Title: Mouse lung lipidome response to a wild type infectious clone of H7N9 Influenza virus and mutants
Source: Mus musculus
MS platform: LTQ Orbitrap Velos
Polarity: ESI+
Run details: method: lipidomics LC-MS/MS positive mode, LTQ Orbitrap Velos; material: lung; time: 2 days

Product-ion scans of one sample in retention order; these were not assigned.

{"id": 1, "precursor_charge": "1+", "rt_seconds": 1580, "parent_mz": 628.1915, "data": [[371.0620,100],[341.2935,68],[593.1337,40],[445.1293,39],[223.0071,36],[355.1153,20],[342.3014,19],[611.4534,18],[610.6589,11],[609.5771,9],[206.9873,8],[269.2385,5],[395.2570,5],[389.2132,4]]}

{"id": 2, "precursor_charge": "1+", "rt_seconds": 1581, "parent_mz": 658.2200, "data": [[373.0633,100],[371.0964,57],[447.1211,54],[372.0653,41],[357.0334,35],[595.0992,34],[222.9741,24],[355.0692,21],[356.0459,15],[445.1022,15],[224.9998,13],[446.1165,12],[206.9946,9],[224.0525,8],[431.1785,5],[373.7694,5],[297.1041,4],[208.0275,4],[391.1458,4],[208.9927,3]]}

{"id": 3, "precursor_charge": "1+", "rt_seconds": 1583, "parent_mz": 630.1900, "data": [[373.0760,100],[371.0856,59],[595.2072,57],[447.1397,49],[612.6661,36],[372.0764,33],[222.9775,32],[357.0458,26],[224.9713,22],[611.7150,20],[341.2453,13],[355.0960,12],[342.2716,11],[445.2285,10],[594.4447,10],[224.0192,10],[613.3944,9],[532.4402,7],[570.4590,7],[446.2353,6],[391.1254,6],[549.4713,6]]}

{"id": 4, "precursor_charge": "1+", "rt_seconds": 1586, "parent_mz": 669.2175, "data": [[613.2565,100],[571.4550,48],[651.5689,40],[588.3403,21],[624.4694,20],[484.4681,20],[609.3062,20],[650.7327,17],[311.1107,16],[369.2649,13],[610.4780,13],[639.3348,12],[581.3130,10],[545.6095,10],[447.0504,10],[605.6846,8],[527.6258,8],[402.2298,8],[361.2682,8],[557.5803,8],[633.4297,7],[575.4579,7]]}

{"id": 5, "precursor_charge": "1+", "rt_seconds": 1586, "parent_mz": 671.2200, "data": [[653.5656,100],[652.8295,51],[573.5927,47],[636.1381,32],[654.1738,27],[572.6360,27],[551.5297,26],[553.8875,24],[594.6776,21],[483.3777,21],[574.7617,20],[486.4268,20],[385.3370,19],[269.0544,19],[615.3574,19],[507.5540,19],[559.3474,18],[635.4320,18],[613.4966,18],[363.2614,16],[351.1264,16],[607.3890,15]]}

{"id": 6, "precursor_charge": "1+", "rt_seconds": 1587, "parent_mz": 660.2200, "data": [[373.1070,100],[375.1052,62],[374.1205,47],[449.1327,43],[597.1777,42],[357.1763,37],[372.1068,26],[225.1048,25],[447.1442,24],[448.0824,21],[358.1146,20],[371.1138,18],[359.0786,18],[223.0755,15],[356.1379,14],[209.1012,10],[224.0369,10],[226.1483,9],[596.2804,8],[355.0861,8],[642.6507,6],[207.0259,6]]}

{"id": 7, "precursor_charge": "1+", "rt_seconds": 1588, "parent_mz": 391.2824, "data": [[279.1379,100],[148.9687,86],[113.0933,39],[261.0164,34],[166.9654,18],[71.0941,14],[233.0820,9],[373.3336,8],[251.0726,6],[85.1059,6],[141.1224,5]]}

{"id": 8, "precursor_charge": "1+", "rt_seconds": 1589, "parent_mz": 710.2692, "data": [[692.5134,100],[525.4209,76],[691.5284,72],[647.6262,56],[674.3853,39],[622.8651,36],[652.5104,34],[445.0186,33],[675.5897,31],[665.5502,30],[611.4648,28],[355.1518,28],[371.0473,27],[569.3690,27],[184.0801,23],[680.1871,22],[654.4541,21],[592.4948,21],[650.6249,20],[388.9935,19],[426.0712,19],[689.5627,19]]}

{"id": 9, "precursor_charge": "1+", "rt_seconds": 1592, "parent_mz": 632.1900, "data": [[597.0476,100],[373.1770,84],[375.1295,82],[225.1239,54],[374.1446,51],[614.4832,33],[449.2218,33],[223.0581,30],[613.4741,30],[447.2454,28],[615.2502,21],[372.1560,20],[448.1306,19],[359.1327,18],[371.1331,17],[224.0629,16],[587.2976,14],[597.9315,10],[392.3792,10],[616.1207,10],[357.1129,9],[533.5435,9]]}

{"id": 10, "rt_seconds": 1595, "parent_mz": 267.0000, "data": [[249.1529,100],[211.0959,18],[169.0574,17],[209.1268,15],[231.1684,11],[221.2636,11],[193.0629,8],[154.9660,7],[123.0695,6],[127.1139,6],[225.1035,6],[137.1754,5],[239.2090,5],[165.1644,5],[250.1908,5],[175.1768,4],[189.1365,4],[203.0569,4],[139.1039,4],[99.0681,3],[151.1360,3]]}

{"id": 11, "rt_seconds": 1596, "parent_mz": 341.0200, "data": [[285.2881,100],[325.0428,55],[281.2263,52],[323.2909,48],[267.2809,47],[95.0736,34],[109.0861,34],[111.0835,28],[326.1169,27],[295.2950,22],[123.0477,21],[299.3603,19],[249.2823,13],[137.1291,11],[253.2248,9],[305.2372,8],[151.1899,8],[309.3806,8],[304.3516,7],[179.1930,7],[125.0614,7],[153.0873,7]]}

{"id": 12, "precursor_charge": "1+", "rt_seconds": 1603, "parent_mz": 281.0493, "data": [[263.2237,100],[245.2671,21],[221.2374,12],[223.1060,10],[123.1043,8],[264.2702,7],[253.2888,6],[193.1442,6],[239.1752,6],[207.1389,5],[262.3182,4],[152.9663,4],[237.0580,4],[206.1311,4],[225.2669,4],[236.1660,3]]}

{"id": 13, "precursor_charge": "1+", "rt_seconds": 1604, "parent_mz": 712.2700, "data": [[694.3538,100],[654.3718,49],[527.3929,37],[614.5688,26],[695.4415,26],[652.4695,22],[613.6926,17],[631.5593,17],[684.5228,16],[653.3529,15],[625.2156,14],[371.1105,13],[325.3404,13],[649.5023,12],[439.3205,11],[667.5680,11],[595.3231,10],[471.2634,10],[638.4473,9],[677.5175,9],[430.1617,9],[608.4792,8]]}

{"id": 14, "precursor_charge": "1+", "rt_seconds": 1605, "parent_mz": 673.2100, "data": [[655.6951,100],[575.6274,41],[656.7531,40],[613.5782,39],[637.8877,38],[654.6198,34],[627.6675,21],[615.3423,21],[382.3156,21],[610.5188,20],[553.5891,19],[599.5673,19],[578.2504,18],[399.3069,16],[405.4397,14],[483.4608,14],[355.2626,14],[531.4990,13],[629.3575,13],[600.6709,13],[628.5076,13],[499.4730,12]]}

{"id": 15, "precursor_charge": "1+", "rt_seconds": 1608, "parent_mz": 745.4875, "data": [[184.0722,100],[219.1725,37],[185.0757,10],[575.7780,5],[258.8166,5],[355.8042,5],[197.9386,5],[460.0744,4],[160.0795,4]]}

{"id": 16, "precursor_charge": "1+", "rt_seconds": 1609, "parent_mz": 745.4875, "data": [[219.1243,100],[728.4841,37],[727.7935,25],[672.5065,11],[203.1064,7],[560.4056,6],[671.8197,5],[184.0582,4],[604.6116,3],[647.4834,3]]}

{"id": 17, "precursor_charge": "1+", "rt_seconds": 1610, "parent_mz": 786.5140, "data": [[601.5680,100],[768.6053,43],[184.0892,37],[645.5981,10],[727.5336,9],[688.5505,9],[399.1250,9],[627.5969,8],[750.5497,6],[769.5469,6],[699.4208,6],[208.0302,5],[730.5118,4],[614.4961,4],[579.6348,4],[600.6774,4],[741.5398,3],[771.3292,3],[687.8781,3],[325.0190,3],[674.5101,3]]}

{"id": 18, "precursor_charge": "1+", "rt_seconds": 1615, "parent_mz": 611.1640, "data": [[356.0685,100],[355.0681,70],[221.0832,34],[285.0083,31],[286.0086,22],[149.0441,21],[299.0602,16],[300.0596,14],[239.0934,14],[222.0833,14],[401.9832,13],[281.0495,13],[416.0334,11],[282.0504,10],[400.9831,8],[240.0948,8],[419.9935,8],[345.9750,4],[266.9973,4],[167.0550,4],[184.0717,4],[150.0439,4]]}

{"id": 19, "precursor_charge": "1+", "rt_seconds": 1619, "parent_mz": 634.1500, "data": [[616.6600,100],[617.4592,91],[615.6019,52],[536.5858,25],[578.3344,19],[602.5666,17],[589.4999,17],[577.4582,15],[573.5108,15]]}

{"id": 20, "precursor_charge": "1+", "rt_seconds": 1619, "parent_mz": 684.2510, "data": [[359.0268,100],[341.0161,65],[355.0677,63],[221.0829,37],[429.0863,32],[149.0441,30],[225.0415,30],[285.0081,23],[239.0936,19],[299.0598,13],[281.0487,13],[400.9802,9],[223.0619,7],[167.0549,5],[418.9957,5],[266.9959,4]]}

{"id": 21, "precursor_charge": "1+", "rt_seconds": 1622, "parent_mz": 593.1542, "data": [[575.4138,100],[574.4913,50],[576.4446,38],[355.0963,25],[547.5596,23],[195.0789,21],[477.3808,21],[557.4551,21],[505.3593,21],[535.2696,18],[399.3024,18],[548.5942,16],[416.3403,15],[517.5497,15],[309.0967,15],[585.0367,15],[536.9904,15],[463.4342,14],[495.3996,14],[281.1520,13],[308.3835,13],[533.5989,12]]}

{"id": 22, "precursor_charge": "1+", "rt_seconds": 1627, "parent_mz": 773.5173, "data": [[755.4996,100],[219.1691,24],[737.5060,23],[632.6018,14],[715.5836,13],[714.6412,13],[756.5498,10],[713.4994,10],[184.0353,8],[712.2493,8],[489.2962,7],[675.6650,7],[410.3206,7],[711.2737,6],[533.3112,6],[614.9233,6],[688.3284,6],[532.4333,6],[409.4074,5],[194.8404,5],[633.5724,5],[588.5271,5]]}

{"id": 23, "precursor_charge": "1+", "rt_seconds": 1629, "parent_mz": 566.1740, "data": [[521.1051,100],[548.4155,67],[503.2424,36],[547.6420,33],[549.5141,24],[299.0836,23],[372.1241,19],[468.4789,18],[461.0591,16],[281.0948,15],[297.1313,15],[223.0476,14],[489.6613,12],[508.4018,10],[253.2787,10],[478.4034,10],[506.3008,9],[490.3433,9],[531.5554,8],[447.5174,8],[519.6056,8],[505.4256,8]]}

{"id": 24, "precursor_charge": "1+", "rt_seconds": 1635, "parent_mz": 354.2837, "data": [[103.0587,100],[175.0973,68],[337.2840,31],[336.4049,10],[267.0268,4],[309.2152,4]]}

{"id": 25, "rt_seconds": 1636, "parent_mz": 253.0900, "data": [[235.1489,100],[211.0116,51],[195.0551,45],[217.1906,18],[193.0026,14],[207.2363,12],[175.0533,10],[169.0809,9],[197.2445,7],[153.1263,6],[177.0833,4],[121.1412,4],[139.0898,4],[179.1466,4]]}

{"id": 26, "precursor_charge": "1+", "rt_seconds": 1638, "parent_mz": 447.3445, "data": [[431.0750,100],[289.0968,99],[141.0284,69],[429.2559,48],[307.2099,43],[335.1508,40],[402.2527,22],[85.1036,21],[166.9537,12],[430.3076,11],[388.1989,10],[279.1440,10],[149.0151,9],[389.2749,8],[387.1783,6],[343.0787,6],[288.1167,5],[384.3896,5],[305.2618,5],[359.1513,4],[331.2370,3],[321.0453,3]]}

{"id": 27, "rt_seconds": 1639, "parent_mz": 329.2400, "data": [[252.9941,100],[250.9708,49],[311.0953,37],[268.2450,17],[284.2323,13],[312.2242,9],[174.9387,8],[177.0194,7],[255.1867,7],[183.1215,6],[269.1532,5],[293.2006,4],[254.0878,4],[197.1960,4],[195.1575,4],[271.1671,4],[181.1384,4],[137.0716,3]]}

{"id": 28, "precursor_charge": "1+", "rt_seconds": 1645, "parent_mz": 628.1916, "data": [[341.2348,100],[371.0919,39],[610.4572,33],[342.2621,24],[609.5243,20],[611.5265,18],[565.5301,16],[547.5483,16],[444.8465,15],[355.0904,15],[593.3172,14],[583.4943,9],[269.2320,8],[564.5235,8],[529.4515,7],[570.4597,7],[223.0506,7],[429.0305,6],[582.6042,6],[433.2673,6],[343.0703,5],[591.6144,5]]}

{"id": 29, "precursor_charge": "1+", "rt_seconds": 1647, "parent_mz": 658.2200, "data": [[373.0563,100],[371.0474,60],[357.0216,50],[447.0667,48],[372.1000,47],[595.1841,44],[640.5769,32],[355.0943,26],[223.0043,25],[356.1068,20],[446.0889,16],[224.9564,15],[517.4772,13],[641.6065,12],[639.4406,12],[445.0524,10],[267.1541,10],[600.3912,9],[431.1180,8],[613.3400,8],[224.0085,7],[594.5101,7]]}

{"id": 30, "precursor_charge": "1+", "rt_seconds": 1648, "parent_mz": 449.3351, "data": [[431.3343,100],[389.3082,35],[404.1819,34],[432.2623,32],[433.1310,19],[242.9056,13],[391.2752,13],[393.1730,12],[403.2823,11],[408.1719,10],[430.2918,9],[309.2318,9],[417.6530,8],[295.2612,8],[361.3149,8],[285.0263,7],[386.2573,7],[390.3521,6],[291.1868,6],[421.4085,6],[345.3534,5],[352.3895,5]]}

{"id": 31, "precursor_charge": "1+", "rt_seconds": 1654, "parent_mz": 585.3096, "data": [[195.0661,100],[567.4868,84],[527.2326,41],[540.5427,33],[568.4775,31],[522.5044,29],[566.7365,25],[459.0128,21],[529.3641,20],[549.4301,18],[521.7292,18],[504.2243,17],[525.5123,16],[487.3974,14],[413.3865,13],[453.4052,12],[333.1697,11],[462.5385,10],[341.2648,10],[295.0988,10],[279.1682,10],[480.3759,10]]}

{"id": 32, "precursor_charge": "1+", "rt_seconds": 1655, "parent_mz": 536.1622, "data": [[299.0602,100],[281.0497,72],[149.0441,54],[415.0345,41],[344.9745,21],[359.0267,15],[221.0831,13],[167.0545,12],[223.0621,10],[341.0161,9],[476.8678,9],[417.8549,8],[326.9638,6],[239.0934,5],[100.1117,4],[225.0420,4]]}

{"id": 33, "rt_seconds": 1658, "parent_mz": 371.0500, "data": [[195.0350,100],[116.9676,15],[329.0060,11],[310.9956,10],[268.9486,9],[371.0529,6],[353.0421,5]]}

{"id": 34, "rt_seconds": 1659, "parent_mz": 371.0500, "data": [[328.9600,100],[355.0876,41],[259.1417,35],[353.1487,31],[195.0040,21],[311.0854,15],[294.9637,13],[241.0085,13],[129.0850,10],[352.4149,9],[147.0092,7],[354.2912,5],[111.0703,3]]}

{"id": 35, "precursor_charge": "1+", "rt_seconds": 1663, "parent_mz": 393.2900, "data": [[281.0992,100],[280.1108,65],[148.9206,64],[149.9353,63],[150.9465,48],[113.0552,31],[375.3185,26],[114.0534,20],[167.9454,20],[279.0749,19],[166.9742,15],[155.0083,15],[263.0385,15],[71.0985,14],[262.0981,13],[261.1068,11],[168.9299,10],[239.2239,6],[115.0658,5],[333.2034,5],[357.3542,4],[376.1948,3]]}

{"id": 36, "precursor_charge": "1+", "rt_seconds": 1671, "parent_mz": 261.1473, "data": [[243.2973,100],[203.1354,13],[163.1148,12],[233.2732,11],[205.2168,10],[244.2513,10],[191.1700,9],[179.1939,9],[225.1583,8],[187.1910,7],[143.1339,6],[217.1652,6],[204.1186,6],[155.0919,5],[219.2737,5],[200.9982,5],[177.1410,5],[216.2340,5],[215.1674,5],[167.1712,5],[187.8021,4],[128.1532,4]]}

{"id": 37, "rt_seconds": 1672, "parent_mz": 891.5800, "data": [[873.6847,100],[706.4824,91],[861.7223,86],[506.3465,71],[804.6067,55],[874.6223,51],[219.1627,48],[770.5685,40],[552.4259,39],[845.8058,38],[507.3463,33],[524.2096,28],[606.2938,28],[592.4032,28],[607.2206,25],[831.4541,25],[833.8434,22],[832.2754,21],[823.8092,20],[505.2851,20],[786.8374,19],[630.3456,18]]}

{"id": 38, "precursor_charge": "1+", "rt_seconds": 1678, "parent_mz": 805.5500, "data": [[184.0723,100],[191.1423,37],[620.5289,31],[414.2694,26],[415.2704,15],[413.2645,14],[185.0755,11],[622.4897,9],[302.1474,8],[668.0035,8],[301.1357,8],[682.9250,7],[436.0229,7],[185.7815,6],[594.1827,6],[183.1356,6],[707.7307,6],[360.1870,6],[586.5934,6],[130.0195,6],[459.7362,6]]}

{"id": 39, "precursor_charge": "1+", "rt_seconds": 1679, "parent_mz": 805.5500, "data": [[414.2737,100],[415.2771,63],[620.6139,51],[413.2924,47],[787.4258,18],[715.5641,11],[760.5090,9],[619.6620,7],[698.5784,6],[746.6476,5],[719.6942,5],[745.4962,5],[744.5063,5],[755.5759,3],[788.0848,3]]}

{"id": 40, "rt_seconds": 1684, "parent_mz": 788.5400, "data": [[603.5762,100],[770.5756,16],[183.9803,16],[638.5001,3],[738.6143,3]]}

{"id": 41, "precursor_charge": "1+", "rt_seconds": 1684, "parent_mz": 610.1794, "data": [[355.0677,100],[285.0080,36],[221.0829,29],[299.0598,21],[149.0440,20],[281.0495,15],[239.0933,15],[400.9824,13],[415.0338,8],[418.9927,8],[344.9749,6],[167.0542,4],[266.9970,4]]}

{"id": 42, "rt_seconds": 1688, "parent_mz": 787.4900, "data": [[769.5509,100],[184.0053,95],[602.6160,88],[524.2935,22],[727.4702,21],[615.6055,21],[184.9484,16],[219.1425,15],[601.5450,15],[503.4615,14],[770.6289,14],[728.6302,12],[690.6757,12],[742.5039,12],[729.6764,11],[744.5969,10],[755.5308,9],[689.8292,9],[633.5631,8],[646.6697,8],[743.4646,8],[730.7533,8]]}

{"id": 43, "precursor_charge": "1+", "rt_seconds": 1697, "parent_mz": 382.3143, "data": [[103.0749,100],[175.0322,60],[364.2472,44],[337.2188,38],[323.2633,17],[365.2090,13],[346.3480,11],[322.2826,9],[340.3371,9],[283.2242,7],[308.2431,5],[347.3726,4],[324.0459,4],[100.0873,4]]}

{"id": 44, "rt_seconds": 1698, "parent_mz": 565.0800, "data": [[371.0673,100],[547.5438,40],[546.4993,25],[505.2803,16],[548.5265,13],[491.4292,8],[225.1178,7],[467.4530,7],[502.5829,6],[520.3892,5],[507.2831,5],[419.2641,4],[477.3682,4],[446.6916,4],[281.2796,4],[377.3189,4],[529.5154,4],[466.3882,3],[532.2614,3]]}

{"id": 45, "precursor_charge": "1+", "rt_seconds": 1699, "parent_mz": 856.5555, "data": [[769.6387,100],[838.6635,54],[671.5787,27],[184.0819,15],[820.6206,9],[770.4451,5],[496.4194,5],[572.3345,5],[839.6865,5],[305.9777,5],[797.6141,4]]}

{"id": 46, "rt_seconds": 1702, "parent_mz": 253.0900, "data": [[235.1617,100],[210.9839,68],[195.0034,49],[217.1869,20],[193.1039,20],[207.2624,14],[236.1436,9],[225.1743,9],[169.0973,9],[197.1821,8],[165.2161,5],[209.2050,5],[179.1366,4],[175.1220,4],[211.8905,4]]}

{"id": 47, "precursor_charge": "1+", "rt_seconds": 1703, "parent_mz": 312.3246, "data": [[294.2856,100],[295.1623,43],[267.2271,32],[183.1504,22],[252.1980,22],[276.3277,19],[277.2343,16],[284.2589,15],[240.2505,15],[253.2460,14],[123.1551,13],[270.2382,13],[139.0309,9],[254.1699,8],[247.2389,8],[237.2018,7],[151.1438,7],[110.1208,7],[212.1131,6],[234.2377,6],[219.0634,5],[238.2130,5]]}

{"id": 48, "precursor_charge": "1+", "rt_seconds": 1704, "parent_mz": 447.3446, "data": [[289.0736,100],[141.1079,77],[431.1620,74],[307.2726,39],[429.3480,39],[85.1019,15],[149.0724,11],[402.3544,7],[430.4193,6],[343.1167,5],[384.3520,5],[411.4999,5],[335.2833,5],[419.4458,4],[387.1769,4],[389.2834,4]]}

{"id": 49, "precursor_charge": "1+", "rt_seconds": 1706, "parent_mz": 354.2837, "data": [[103.0365,100],[175.0670,73],[337.3277,34],[336.3580,9],[309.2839,3]]}

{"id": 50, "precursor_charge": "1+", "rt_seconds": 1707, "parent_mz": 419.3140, "data": [[275.0952,100],[127.0489,53],[293.1625,33],[401.2220,30],[402.2714,13],[85.1157,13],[149.0172,13],[374.3688,12],[356.1805,9],[265.2336,7],[359.3519,7],[363.1121,5],[247.2681,5],[361.2578,5],[289.2267,4],[273.7324,4],[331.2814,4],[279.1718,4],[237.1248,4],[195.1359,3],[349.2516,3],[345.1419,3]]}

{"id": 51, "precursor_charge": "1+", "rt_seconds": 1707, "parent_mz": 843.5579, "data": [[219.1731,100],[184.0723,41],[334.1732,20],[552.3340,9],[226.2253,5],[680.6566,4],[590.8101,4],[669.3375,4],[709.5295,4],[774.1198,4],[585.0215,4],[90.9995,4],[268.7520,4],[326.2390,4],[805.7616,4],[336.1505,4],[236.1614,4]]}

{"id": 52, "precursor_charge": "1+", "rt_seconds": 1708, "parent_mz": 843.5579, "data": [[658.6435,100],[219.1139,77],[825.6382,52],[552.4872,25],[770.6718,25],[780.6652,23],[334.2019,18],[184.0857,12],[785.7786,10],[656.6810,9],[756.7059,8],[686.5323,8],[524.4899,7],[659.4091,7],[365.3055,7],[203.1927,6],[219.8160,6],[784.6759,6],[362.0060,6],[807.6984,6],[826.5258,5],[506.5442,5]]}

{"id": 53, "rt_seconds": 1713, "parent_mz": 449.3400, "data": [[431.3145,100],[389.3482,32],[432.3282,24],[391.2408,21],[413.4807,20],[404.2902,18],[433.1788,14],[393.1955,14],[403.3849,13],[290.1794,9],[279.3386,8],[319.2968,8],[285.1103,7],[140.9662,7],[335.2993,7],[347.4295,6],[295.2914,6],[313.3902,6],[309.2572,6],[361.3496,5],[414.4005,5],[434.1224,5]]}

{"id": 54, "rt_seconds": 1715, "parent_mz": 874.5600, "data": [[689.7634,100],[856.6973,36],[787.6636,31],[824.8392,12],[857.7899,9],[838.5923,9],[800.5150,8],[815.8174,8],[733.4912,6],[844.5188,6],[776.6732,5],[662.4501,5],[592.3738,5],[814.8232,5],[716.6249,4],[816.6182,4],[702.6058,4],[690.6669,4],[615.0208,4],[576.2144,4],[552.3822,3],[524.4325,3]]}

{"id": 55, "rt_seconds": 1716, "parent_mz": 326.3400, "data": [[250.9462,100],[308.2107,70],[309.2142,25],[284.1711,23],[281.1868,19],[175.0080,19],[291.2336,9],[290.3073,9],[263.1680,5],[285.0752,5],[269.3239,5],[283.1158,5],[123.0653,4],[163.1178,4],[280.2199,4],[245.1260,4],[180.1881,4],[213.2214,4],[252.0740,4],[226.9803,4],[186.1961,3],[224.2860,3]]}

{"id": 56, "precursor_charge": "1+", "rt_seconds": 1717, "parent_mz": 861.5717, "data": [[592.2774,100],[648.3517,16],[843.6047,15],[676.6074,14],[498.2058,12],[774.6093,8],[787.5863,8],[591.6450,7],[524.3126,6],[770.5437,5],[219.1936,4],[844.5643,4],[213.0661,3]]}

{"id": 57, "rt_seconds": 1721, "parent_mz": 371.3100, "data": [[259.1416,100],[241.0830,33],[128.9848,29],[146.9922,23],[328.9797,22],[355.0831,7],[353.1272,6],[195.0641,6],[111.0300,6],[311.0052,3]]}

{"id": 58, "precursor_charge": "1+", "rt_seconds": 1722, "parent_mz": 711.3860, "data": [[653.3009,100],[693.5548,36],[651.4364,24],[613.5972,20],[666.5997,17],[570.5029,10],[667.6237,8],[648.3979,7],[676.0731,6],[694.6545,6],[620.7380,6],[587.6200,5],[588.6210,5],[595.5331,5],[237.1687,5],[623.5723,5],[467.3647,5],[654.3160,5],[437.3939,5],[659.8527,4],[528.4352,4],[649.6217,4]]}

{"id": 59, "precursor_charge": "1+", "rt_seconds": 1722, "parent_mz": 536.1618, "data": [[299.0601,100],[281.0496,78],[149.0440,66],[344.9744,36],[415.0342,19],[167.0544,18],[359.0270,15],[417.8548,14],[221.0827,13],[341.0163,9],[225.0415,8],[223.0622,8],[326.9637,8],[239.0931,6],[358.8426,4],[147.0649,3]]}

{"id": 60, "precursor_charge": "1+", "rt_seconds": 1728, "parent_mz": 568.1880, "data": [[519.1341,100],[371.0973,35],[523.4677,26],[505.4935,16],[551.5081,11],[550.5223,9],[549.6846,5],[463.2740,4],[481.3189,4]]}

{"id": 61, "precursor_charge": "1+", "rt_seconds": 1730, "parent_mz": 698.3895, "data": [[557.4941,100],[600.6475,73],[680.6368,69],[653.4887,49],[681.5904,38],[622.5007,31],[574.6368,23],[604.5763,19],[652.6516,17],[617.7751,17],[391.3439,15],[364.3334,14],[635.7339,14],[369.1817,12],[639.4734,12],[638.7352,12],[578.5831,11],[642.3085,11],[283.2004,10],[184.1678,9],[662.6567,9],[534.5588,9]]}

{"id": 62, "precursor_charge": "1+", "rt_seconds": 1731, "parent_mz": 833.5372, "data": [[648.3678,100],[592.2839,79],[704.4285,26],[815.4451,12],[747.6614,11],[746.6602,7],[703.5327,7],[355.0961,7],[774.6820,6],[356.1008,5],[649.5963,5],[219.2120,4],[773.7050,3]]}

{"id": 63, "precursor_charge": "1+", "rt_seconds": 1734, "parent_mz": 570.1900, "data": [[521.1274,100],[373.0810,28],[553.4198,16],[371.1516,15],[552.3502,12],[507.3204,12],[372.2141,9],[525.4210,7],[520.0983,5],[505.1953,4]]}
